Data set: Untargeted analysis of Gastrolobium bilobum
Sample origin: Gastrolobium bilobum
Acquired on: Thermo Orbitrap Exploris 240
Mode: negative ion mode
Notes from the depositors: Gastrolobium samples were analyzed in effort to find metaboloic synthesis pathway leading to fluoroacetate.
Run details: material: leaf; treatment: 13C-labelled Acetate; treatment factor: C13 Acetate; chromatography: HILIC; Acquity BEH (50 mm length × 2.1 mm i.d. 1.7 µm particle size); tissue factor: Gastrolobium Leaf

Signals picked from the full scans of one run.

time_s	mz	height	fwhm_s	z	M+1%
13	155.874	1.3e5	1	-	-
13	158.925	1.0e5	0	-	-
13	288.182	9.4e4	1	-	-
13	157.872	7.7e4	1	-	-
13	514.229	7.2e4	1	-	-
13	361.106	5.3e4	1	-	-
13	423.075	4.7e4	1	-	-
13	225.017	4.5e5	1	-	-
13	227.129	3.4e5	2	1	11
13	381.231	1.3e5	1	-	-
13	327.291	6.0e4	1	-	-
13	259.191	5.6e4	1	-	-
13	465.319	5.1e4	1	-	-
13	472.249	3.5e5	1	1	26
13	285.244	3.4e5	1	-	-
13	271.192	2.7e5	1	1	23
13	455.259	1.4e5	1	-	-
13	409.253	1.3e5	1	-	-
13	207.919	1.0e5	2	-	-
13	290.125	8.2e4	1	-	-
13	364.161	5.2e5	1	1	15
13	270.208	3.1e5	1	1	17
13	211.061	2.6e5	1	-	-
13	499.328	1.4e5	1	-	-
13	308.121	1.3e5	1	-	-
13	181.025	8.8e4	1	-	-
13	285.171	8.6e4	1	-	-
13	315.051	5.8e4	1	-	-
13	254.140	5.7e4	1	-	-
13	219.950	5.2e4	1	-	-
13	197.963	5.0e4	2	-	-
13	177.903	4.3e4	1	-	-
13	146.966	4.5e5	2	-	-
13	267.160	1.6e5	1	-	-
13	337.142	1.2e5	1	-	-
13	390.213	1.1e5	1	-	-
13	497.312	7.5e4	1	-	-
13	439.273	7.1e4	1	-	-
13	171.831	4.5e4	3	-	-
14	243.196	4.5e5	1	1	20
14	257.176	4.2e5	1	1	19
14	173.926	2.6e5	4	-	-
14	115.015	1.7e5	1	-	-
14	366.199	1.7e5	1	-	-
14	141.092	1.5e5	1	-	-
14	199.098	1.4e5	1	-	-
14	257.212	1.3e5	1	-	-
14	201.150	1.3e5	1	-	-
14	343.213	1.2e5	1	-	-
14	455.190	1.1e5	1	1	36
14	333.203	7.5e4	1	-	-
14	159.066	7.1e4	1	-	-
14	317.172	6.7e4	1	-	-
14	392.229	6.7e4	1	-	-
14	353.200	6.3e4	1	-	-
14	231.087	4.6e4	1	-	-
14	431.093	4.6e4	1	-	-
14	404.193	4.8e5	1	1	20
14	327.218	2.5e5	2	1	19
14	349.210	2.2e5	1	-	-
14	101.934	1.3e5	2	-	-
14	363.179	1.0e5	1	-	-
14	287.223	8.5e4	2	-	-
14	167.837	8.5e4	2	-	-
14	424.120	7.4e4	1	1	44
14	441.122	7.1e4	1	-	-
14	257.103	6.9e4	1	-	-
14	425.258	6.8e4	1	-	-
14	136.892	5.1e4	3	-	-
14	319.151	5.0e4	2	-	-
14	162.940	4.8e4	2	-	-
14	426.175	4.8e4	1	-	-
14	256.155	4.3e5	1	1	14
14	171.103	2.4e5	1	-	-
14	256.192	2.2e5	1	-	-
14	362.172	1.7e5	1	-	-
14	306.119	1.5e5	1	-	-
14	282.171	8.6e4	1	-	-
14	253.145	3.9e5	1	1	9
14	515.213	1.8e5	1	-	-
14	297.135	1.6e5	1	-	-
14	392.157	7.2e4	1	-	-
14	272.935	2.1e5	1	-	-
14	427.161	1.4e5	1	-	-
14	315.181	8.9e4	1	-	-
14	251.128	8.1e4	1	-	-
14	345.083	8.0e4	1	-	-
14	501.234	5.9e4	1	-	-
14	399.275	5.6e4	1	-	-
14	349.867	5.4e4	2	-	-
14	162.020	4.7e4	1	-	-
14	347.026	4.8e5	1	-	-
14	278.153	4.1e5	1	-	-
14	342.101	3.7e5	1	1	25
14	416.193	3.1e5	1	1	26
14	310.164	2.9e5	1	-	-
14	451.161	2.3e5	1	-	-
14	383.002	2.0e5	1	-	-
14	327.181	2.0e5	2	1	17
14	99.009	1.9e5	1	-	-
